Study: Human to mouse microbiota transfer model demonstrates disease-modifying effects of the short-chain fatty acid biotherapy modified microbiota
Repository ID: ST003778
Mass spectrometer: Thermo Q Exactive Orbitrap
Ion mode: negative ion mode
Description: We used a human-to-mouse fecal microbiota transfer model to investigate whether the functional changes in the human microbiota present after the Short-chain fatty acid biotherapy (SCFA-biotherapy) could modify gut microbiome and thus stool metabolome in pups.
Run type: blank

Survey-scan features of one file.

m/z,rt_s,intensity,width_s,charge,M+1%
125.0241,157,6.1e4,15,-,-
246.8976,158,1.2e5,7,-,-
453.3339,158,1.1e5,94,-,-
290.0290,158,5.8e4,5,-,-
242.2203,158,6.7e4,24,-,-
138.9873,158,4.6e4,10,-,-
291.8948,159,1.1e5,46,-,-
269.2482,159,8.7e4,6,-,-
182.9231,159,4.9e4,9,-,-
200.9416,160,8.5e4,34,-,-
297.2434,160,5.7e4,17,-,-
356.9034,161,8.1e4,38,-,-
101.0242,161,7.8e4,34,-,-
180.9577,161,5.5e4,10,-,-
286.8901,162,1.0e5,55,-,-
344.8770,162,6.9e4,7,-,-
715.4689,162,6.2e4,14,-,-
214.8326,162,5.2e4,10,-,-
306.8970,162,4.8e4,7,-,-
292.1914,163,7.7e4,29,-,-
95.9799,163,6.5e4,15,-,-
105.0455,163,5.2e4,6,-,-
91.0219,164,5.6e4,6,-,-
134.8651,165,8.0e4,25,-,-
714.4750,165,5.9e4,17,-,-
120.0565,167,1.6e5,7,-,-
145.0515,167,1.4e5,7,-,-
137.0353,167,1.2e5,18,-,-
91.0299,167,1.2e5,11,-,-
167.0574,167,1.1e5,9,-,-
161.0458,167,1.1e5,12,-,-
118.0408,167,9.7e4,11,-,-
123.0561,167,9.2e4,17,-,-
98.0245,167,7.4e4,7,-,-
532.2560,167,5.3e4,7,-,-
97.0405,167,5.1e4,9,-,-
152.0715,167,4.3e4,9,-,-
113.0242,168,5.6e4,7,-,-
124.0014,169,6.7e4,23,-,-
95.9854,169,6.4e4,10,-,-
168.0498,170,6.8e4,38,-,-
186.1134,170,6.0e4,6,-,-
92.0252,171,7.3e4,11,-,-
180.9578,171,6.2e4,10,-,-
171.0666,171,1.1e5,9,-,-
129.0554,171,6.3e4,32,-,-
130.0407,171,6.2e4,16,-,-
102.0558,171,5.2e4,15,-,-
171.1388,173,1.0e5,77,-,-
99.0197,173,6.2e4,33,-,-
290.0288,174,7.8e4,18,-,-
347.8852,175,1.6e5,13,-,-
160.8923,175,6.1e4,6,-,-
200.9418,176,6.1e4,7,-,-
142.0506,176,6.1e4,9,-,-
288.8859,176,5.9e4,7,-,-
198.9538,176,5.4e4,12,-,-
237.1351,177,7.1e4,8,-,-
159.0667,177,3.9e4,7,-,-
417.9745,179,8.8e4,60,-,-
145.0512,179,8.5e4,9,-,-
490.3059,180,7.4e4,12,-,-
115.0398,180,6.3e4,29,-,-
158.9439,180,4.5e4,9,-,-
140.9191,181,6.8e4,44,-,-
344.8766,181,6.5e4,16,-,-
143.0347,181,5.8e4,9,-,-
129.0918,182,8.2e4,25,-,-
182.9233,182,5.0e4,6,-,-
666.0577,183,1.2e5,12,-,-
679.5004,183,7.1e4,30,-,-
198.9539,183,4.7e4,6,-,-
152.0713,184,4.1e4,8,-,-
168.0499,185,7.2e4,5,-,-
165.0553,185,4.9e4,7,-,-
419.8724,185,4.6e4,8,-,-
381.2024,186,8.7e4,25,-,-
159.0663,186,5.8e4,7,-,-
117.0190,186,4.8e4,13,-,-
214.8323,187,5.9e4,6,-,-
473.2803,188,9.5e4,14,-,-
96.9772,188,8.1e4,11,-,-
110.0246,188,5.8e4,13,-,-
135.0449,189,4.2e4,9,-,-
441.2012,190,5.2e4,9,-,-
166.0607,191,7.5e4,12,-,-
182.9230,191,4.3e4,6,-,-
114.0558,194,1.1e5,14,-,-
89.0242,195,1.0e5,13,-,-
326.1873,196,9.8e4,6,-,-
87.0449,196,9.2e4,22,-,-
273.9165,196,8.7e4,25,-,-
200.9417,196,7.5e4,15,-,-
286.8898,197,9.3e4,8,-,-
311.2951,197,1.7e5,30,-,-
701.5101,197,1.5e5,44,-,-
353.1994,197,1.2e5,14,-,-
165.0405,197,1.1e5,16,-,-
673.4793,198,1.4e5,10,-,-
95.9799,198,8.6e4,29,-,-
490.3057,199,1.2e5,9,-,-
347.8856,199,1.1e5,7,-,-
132.8676,199,1.1e5,19,-,-
134.8651,200,9.6e4,22,-,-
377.9819,200,8.3e4,10,-,-
263.1292,200,8.1e4,7,-,-
127.8971,201,1.2e5,11,-,-
116.0715,205,1.0e5,8,-,-
145.9834,205,9.0e4,10,-,-
297.1525,206,1.6e5,10,-,-
187.0973,206,1.5e5,22,-,-
167.0575,206,1.2e5,6,-,-
253.2169,209,1.8e5,34,-,-
251.1648,209,1.6e5,9,-,-
89.0242,209,8.0e4,6,-,-
92.0653,210,1.1e5,27,-,-
612.7942,210,1.0e5,6,-,-
195.1389,213,1.3e5,10,-,-
713.4705,214,1.6e5,77,-,-
109.0405,215,1.8e5,9,-,-
271.2273,216,7.7e4,8,-,-
132.8676,217,1.2e5,11,-,-
115.0398,217,9.5e4,14,-,-
199.1603,218,1.3e5,11,-,-
303.2329,219,1.5e5,20,-,-
456.8331,219,1.1e5,11,-,-
516.3287,220,1.6e5,14,-,-
288.1563,220,1.5e5,7,-,-
199.1795,220,1.2e5,9,-,-
225.1500,220,1.1e5,12,-,-
221.0815,220,1.1e5,12,-,-
242.2206,220,1.1e5,8,-,-
238.1083,221,1.3e5,14,-,-
251.1650,222,1.1e5,6,-,-
165.0404,222,9.1e4,7,-,-
134.8649,222,6.8e4,5,-,-
788.5395,223,1.2e5,5,-,-
180.9259,224,1.3e5,20,-,-
87.0449,224,7.8e4,11,-,-
211.1336,226,1.2e5,21,-,-
124.0401,227,8.9e4,11,-,-
612.7946,228,1.2e5,13,-,-
101.0605,228,1.2e5,41,-,-
253.1439,229,9.3e4,7,-,-
105.9357,230,8.0e4,10,-,-
99.0813,231,1.6e5,34,-,-
270.2070,231,1.4e5,6,-,-
453.3345,232,9.5e4,12,-,-
335.2224,233,1.5e5,34,-,-
673.4783,233,1.2e5,6,-,-
92.0654,233,1.1e5,63,-,-
207.9447,233,1.2e5,57,-,-
253.2172,234,1.2e5,6,-,-
283.2474,234,1.1e5,8,-,-
291.8947,234,1.1e5,8,-,-
522.8041,234,1.1e5,5,-,-
875.6796,234,8.9e4,7,-,-
612.7941,237,1.3e5,31,-,-
311.1683,237,1.1e5,26,-,-
180.9259,238,1.2e5,50,-,-
95.9854,238,6.4e4,4,-,-
312.0107,240,1.1e5,20,-,-
101.0242,240,8.2e4,6,-,-
132.8676,241,1.0e5,7,-,-
145.9833,241,9.1e4,8,-,-
272.1864,242,1.1e5,6,-,-
165.0406,242,9.5e4,18,-,-
173.1181,242,8.1e4,6,-,-
288.1558,243,1.0e5,10,-,-
484.8483,243,9.7e4,10,-,-
126.9048,243,8.9e4,6,-,-
328.8785,244,1.4e5,52,-,-
124.0401,244,1.0e5,18,-,-
378.8851,244,1.0e5,14,-,-
221.0814,244,7.5e4,8,-,-
311.2955,245,1.1e5,6,-,-
379.8805,245,8.5e4,10,-,-
206.0466,245,8.0e4,11,-,-
253.2170,246,1.1e5,6,-,-
143.0346,246,7.8e4,5,-,-
238.1082,249,1.4e5,48,-,-
134.8649,249,7.8e4,9,-,-
434.8422,251,7.2e4,11,-,-
167.0575,252,1.1e5,24,-,-
225.1500,252,1.0e5,27,-,-
164.0350,252,9.8e4,26,-,-
788.5412,253,1.5e5,52,1,54
367.8815,253,8.0e4,9,-,-
145.9834,254,1.1e5,34,-,-
377.9816,254,7.9e4,8,-,-
144.1109,254,7.2e4,10,-,-
250.0365,255,1.1e5,16,-,-
356.9035,255,1.0e5,8,-,-
335.2224,256,1.2e5,8,-,-
98.9666,257,1.7e5,32,-,-
87.0449,257,8.5e4,14,-,-
311.2955,257,8.3e4,6,-,-
679.5014,257,7.1e4,8,-,-
143.0348,257,6.1e4,9,-,-
182.9310,260,1.2e5,30,-,-
312.0108,260,1.0e5,8,-,-
253.2168,260,9.6e4,24,-,-
89.0242,261,9.8e4,22,-,-
155.1073,261,6.4e4,6,-,-
246.8974,262,1.0e5,15,-,-
249.1494,263,9.1e4,12,-,-
114.0559,263,7.0e4,7,-,-
139.9753,264,1.2e5,48,-,-
262.9068,264,9.7e4,27,-,-
313.9088,264,9.6e4,6,-,-
199.1156,265,1.4e5,13,-,-
138.9413,265,7.8e4,11,-,-
347.8855,266,1.4e5,23,-,-
157.1163,266,1.2e5,20,-,-
198.9539,266,7.8e4,8,-,-
211.1337,268,9.7e4,21,-,-
144.1108,268,7.8e4,11,-,-
194.0819,268,1.3e5,27,-,-
356.9035,268,9.3e4,9,-,-
143.0347,268,8.6e4,11,-,-
95.9854,268,6.0e4,6,-,-
168.0499,270,6.8e4,5,-,-
453.3337,271,1.6e5,16,-,-
182.9309,271,1.1e5,18,-,-
251.1650,271,8.5e4,8,-,-
100.9820,272,1.0e5,9,-,-
155.1075,272,9.8e4,16,-,-
238.1275,272,9.3e4,19,-,-
145.9704,272,7.0e4,9,-,-
473.3099,273,1.6e5,22,-,-
283.2798,273,1.1e5,9,-,-
172.1422,273,8.7e4,14,-,-
309.1719,273,6.3e4,7,-,-
200.9415,273,6.0e4,6,-,-
286.8900,273,5.8e4,9,-,-
157.1164,274,1.1e5,11,-,-
225.1500,274,1.1e5,23,-,-
222.1577,274,1.0e5,6,-,-
145.1232,274,8.5e4,11,-,-
153.0917,274,6.2e4,7,-,-
533.2520,275,1.7e5,15,-,-
169.0866,275,9.3e4,9,-,-
199.0974,275,6.3e4,10,-,-
243.1792,276,1.0e5,17,-,-
208.0973,276,7.1e4,7,-,-
171.0662,278,1.6e5,6,-,-
159.0663,278,9.0e4,4,-,-
226.1081,279,1.7e5,6,-,-
370.2338,279,1.2e5,4,-,-
157.0505,279,1.2e5,13,-,-
537.2879,279,1.2e5,5,-,-
129.0555,279,9.8e4,18,-,-
102.0558,279,7.6e4,9,-,-
101.0605,280,1.2e5,18,-,-
351.2166,280,9.0e4,6,-,-
186.1133,280,1.4e5,14,-,-
91.0218,282,6.1e4,9,-,-
166.9836,282,5.5e4,6,-,-
101.9888,282,5.0e4,8,-,-
127.8970,283,1.6e5,11,-,-
261.1366,283,1.1e5,12,-,-
126.9048,283,9.2e4,12,-,-
114.0558,283,9.2e4,30,-,-
290.0286,283,6.4e4,6,-,-
180.9581,284,7.7e4,6,-,-
87.0449,285,1.1e5,49,-,-
379.8802,286,7.0e4,22,-,-
225.1719,287,8.8e4,8,-,-
352.8942,287,8.3e4,5,-,-
94.9835,287,8.0e4,107,-,-
628.7682,288,1.1e5,12,-,-
250.9201,288,7.7e4,8,-,-
200.9415,288,6.6e4,13,-,-
124.0013,288,6.2e4,12,-,-
132.8676,290,1.7e5,19,-,-
137.0353,290,1.6e5,5,-,-
161.0456,290,1.4e5,12,-,-
250.0361,290,9.4e4,24,-,-
119.0348,290,6.3e4,40,-,-
207.9446,291,7.6e4,12,-,-
246.8976,292,7.3e4,14,-,-
417.9742,292,7.2e4,16,-,-
101.0241,292,7.9e4,18,-,-
214.8324,293,9.5e4,64,-,-
143.0346,293,7.4e4,22,-,-
170.0820,293,6.0e4,14,-,-
214.1446,294,1.4e5,6,-,-
489.3021,294,1.1e5,7,-,-
408.8541,294,1.1e5,12,-,-
115.0398,294,9.8e4,44,-,-
168.0499,294,9.1e4,32,-,-
162.8931,294,5.6e4,8,-,-
139.9753,295,9.7e4,53,-,-
226.1083,295,8.6e4,7,-,-
258.9087,296,1.2e5,36,-,-
249.1494,296,5.7e4,7,-,-
336.8883,297,7.4e4,9,-,-
200.9417,297,7.2e4,10,-,-
373.2234,298,1.4e5,13,-,-
246.9296,298,1.4e5,27,-,-
352.8934,298,9.0e4,38,-,-
149.0605,298,8.4e4,12,-,-
187.0973,298,6.3e4,9,-,-
145.9834,298,6.2e4,15,-,-
143.9153,298,6.2e4,5,-,-
145.0867,298,5.7e4,6,-,-
437.1637,298,5.5e4,5,-,-
242.2203,299,6.1e4,8,-,-
144.9704,299,3.8e4,12,-,-
169.0867,300,7.9e4,14,-,-
145.0507,300,5.0e4,11,-,-
180.9579,301,1.1e5,35,-,-
303.9024,301,9.4e4,15,-,-
136.0766,301,8.4e4,40,-,-
606.7791,302,1.3e5,60,-,-
164.0351,302,1.2e5,21,-,-
154.9471,302,6.7e4,9,-,-
222.9240,302,5.8e4,9,-,-
91.0398,303,4.3e4,9,-,-
140.9654,304,8.9e4,62,-,-
516.7891,304,8.6e4,5,-,-
269.0449,304,8.3e4,23,-,-
170.9967,304,6.2e4,16,-,-
88.0402,305,6.4e4,7,-,-
207.9447,305,5.5e4,6,-,-
126.9048,305,5.8e4,14,-,-
145.1232,305,4.7e4,8,-,-
124.0401,306,1.0e5,64,-,-
306.8969,307,1.1e5,83,-,-
213.0556,307,4.2e4,6,-,-
372.8597,308,8.7e4,6,-,-
540.8082,308,7.0e4,23,-,-
368.8698,309,9.7e4,57,-,-
450.8144,309,6.1e4,5,-,-
143.0348,309,6.0e4,13,-,-
103.9987,309,5.1e4,8,-,-
129.0555,310,7.6e4,27,-,-
162.8932,310,6.2e4,10,-,-
89.0242,311,1.2e5,36,-,-
562.7969,311,8.2e4,38,-,-
157.0505,311,5.9e4,7,-,-
309.1724,311,5.4e4,7,-,-
142.0507,312,7.4e4,53,-,-
139.0068,312,7.2e4,67,-,-
235.9040,313,5.9e4,7,-,-
335.8993,313,5.4e4,15,-,-
187.0609,313,4.2e4,7,-,-
206.0464,314,1.1e5,91,-,-
361.8651,314,1.0e5,5,-,-
114.0558,314,7.0e4,17,-,-
840.6951,314,6.7e4,9,-,-
515.3273,315,7.8e4,31,-,-
452.3315,315,7.4e4,7,-,-
237.1347,316,7.0e4,21,-,-
91.0219,316,4.5e4,8,-,-
103.0146,316,4.1e4,9,-,-
167.9314,318,1.2e5,80,-,-
154.0507,318,7.6e4,7,-,-
88.0402,319,4.3e4,8,-,-
405.8456,320,9.6e4,17,-,-
336.8891,320,6.7e4,16,-,-
303.9026,321,8.9e4,26,-,-
101.0242,321,8.7e4,18,-,-
200.9418,321,7.1e4,21,-,-
265.1474,321,6.7e4,20,-,-
373.2223,321,6.0e4,7,-,-
138.9412,322,8.0e4,51,-,-
161.0453,322,5.8e4,6,-,-
145.9835,323,7.4e4,19,-,-
540.8105,324,8.5e4,27,-,-
389.8730,324,7.2e4,21,-,-
840.6936,324,6.4e4,16,-,-
246.9418,324,5.9e4,10,-,-
101.9887,324,5.3e4,11,-,-
299.8830,324,5.1e4,9,-,-
157.0506,324,3.8e4,5,-,-
102.0558,325,7.8e4,60,-,-
92.0654,325,6.2e4,119,-,-
107.9339,325,5.9e4,9,-,-
116.0715,326,1.4e5,114,-,-
253.2169,326,7.3e4,19,-,-
154.9472,327,5.3e4,18,-,-
117.0191,329,5.4e4,4,-,-
312.0115,330,1.7e5,6,-,-
170.9966,330,8.4e4,12,-,-
136.8626,330,7.2e4,16,-,-
196.9352,330,6.0e4,8,-,-
207.9448,330,5.5e4,15,-,-
135.9707,331,5.4e4,6,-,-
265.1469,331,5.4e4,7,-,-
352.8634,332,1.8e5,70,-,-
405.8454,332,9.3e4,20,-,-
166.0472,332,6.7e4,18,-,-
212.8345,332,8.9e4,38,-,-
513.3284,332,8.1e4,27,-,-
242.2206,332,5.1e4,12,-,-
128.0351,333,1.4e5,80,-,-
410.8240,334,1.1e5,73,-,-
414.8475,334,8.5e4,4,-,-
126.0558,334,5.6e4,7,-,-
